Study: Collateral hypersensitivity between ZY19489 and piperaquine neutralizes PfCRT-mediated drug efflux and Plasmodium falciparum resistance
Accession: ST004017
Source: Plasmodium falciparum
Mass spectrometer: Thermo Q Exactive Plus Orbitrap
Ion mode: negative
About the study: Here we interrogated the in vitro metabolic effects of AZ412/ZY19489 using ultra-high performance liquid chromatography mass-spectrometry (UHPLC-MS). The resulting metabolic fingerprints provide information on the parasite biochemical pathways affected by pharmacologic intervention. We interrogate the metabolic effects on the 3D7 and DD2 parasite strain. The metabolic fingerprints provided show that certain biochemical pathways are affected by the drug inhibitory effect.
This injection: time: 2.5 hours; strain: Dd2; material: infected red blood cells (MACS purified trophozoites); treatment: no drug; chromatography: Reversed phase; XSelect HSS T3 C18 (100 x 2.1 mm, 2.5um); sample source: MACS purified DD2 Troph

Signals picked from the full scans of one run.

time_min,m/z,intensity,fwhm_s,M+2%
3.54,146.059,9.1e4,2,-
3.55,146.042,1.6e5,7,-
3.56,160.935,5.4e5,24,-
3.56,204.942,7.9e4,18,-
3.57,373.209,2.4e5,8,-
3.59,159.939,1.3e5,26,-
3.61,245.971,2.4e5,13,-
3.61,147.043,1.6e5,12,-
3.61,331.046,1.3e5,17,-
3.62,146.043,2.7e5,7,-
3.64,293.099,6.1e5,8,-
3.64,183.971,1.3e5,12,-
3.64,200.093,1.2e5,12,-
3.65,478.099,8.9e4,13,-
3.65,201.981,8.2e4,12,-
3.65,346.011,7.7e4,15,-
3.69,146.028,8.6e4,4,-
3.70,146.033,1.6e5,4,-
3.70,146.059,1.1e5,3,-
3.73,168.028,9.8e4,13,-
3.89,202.987,7.7e4,16,-
4.11,132.033,7.9e4,9,-
4.11,229.998,7.4e4,17,-
4.12,186.077,1.2e5,11,-
4.14,88.040,1.8e5,11,-
4.14,115.004,1.5e5,11,-
4.15,114.020,1.2e5,24,-
4.16,133.033,6.4e5,11,-
4.16,287.050,5.0e5,11,-
4.16,214.033,1.3e5,18,-
4.16,231.955,8.1e4,9,-
4.22,217.083,1.0e5,11,-
4.28,189.052,5.0e5,10,4
4.31,382.173,4.3e5,8,-
4.31,211.034,8.5e4,9,-
4.44,228.063,1.1e5,11,-
4.47,246.073,3.4e5,12,-
4.65,274.105,9.3e4,12,-
4.94,203.067,2.4e5,12,-
4.94,185.057,8.7e4,12,-
5.03,135.045,4.7e5,250,-
5.06,141.092,6.0e5,183,-
5.07,158.939,7.5e4,182,-
5.14,333.059,1.3e5,7,-
5.42,179.056,2.3e5,6,-
5.51,277.054,8.0e4,6,-
5.54,135.030,3.1e5,5,-
5.55,141.056,3.1e5,353,-
5.55,234.135,2.6e5,358,-
5.66,247.093,7.4e4,5,-
6.40,246.075,1.6e5,8,-
6.48,247.093,9.6e4,24,-
6.67,267.074,2.1e5,5,-
6.69,547.121,3.8e5,10,4
6.89,127.001,8.5e4,43,-
6.92,202.987,1.2e5,45,-
7.02,247.094,4.9e5,11,-
7.02,467.035,2.2e5,7,-
7.04,176.056,8.4e4,12,-
7.09,217.003,6.3e5,43,-
7.09,155.002,1.5e5,70,-
7.09,142.020,7.1e4,42,-
7.10,249.978,1.9e5,174,-
7.10,291.989,1.1e5,32,-
7.10,105.017,1.1e5,30,-
7.10,232.975,9.6e4,98,-
7.11,96.970,3.9e5,2,-
7.12,304.115,1.2e5,7,-
7.13,211.001,1.6e5,8,-
7.16,383.115,1.9e5,4,-
7.17,178.973,3.7e5,7,-
7.17,153.015,1.5e5,5,-
7.17,264.160,1.2e5,6,-
7.17,254.959,1.2e5,6,-
7.17,152.019,1.2e5,5,-
7.17,302.116,8.3e4,4,-
7.17,292.915,7.0e4,3,-
7.18,216.928,3.7e5,6,-
7.18,481.091,1.3e5,4,-
7.18,269.923,7.3e4,6,-
7.19,314.906,3.4e5,8,-
7.19,174.947,1.9e5,8,-
7.21,412.882,4.2e5,17,-
7.22,98.974,4.4e5,3,-
7.22,197.895,1.7e5,6,-
7.22,608.836,1.3e5,15,-
7.22,194.918,1.0e5,3,-
7.22,159.965,7.0e4,17,-
7.23,158.925,2.0e5,4,-
7.24,194.965,2.1e5,6,-
7.24,176.931,8.9e4,7,-
7.25,194.941,3.8e5,3,-
7.25,495.867,1.1e5,13,-
7.26,194.940,1.6e5,11,-
7.26,122.966,1.5e5,15,-
7.26,639.766,8.9e4,11,-
7.27,98.974,5.9e5,3,-
7.27,139.980,2.4e5,8,-
7.27,178.940,2.3e5,6,-
7.27,292.915,2.2e5,5,-
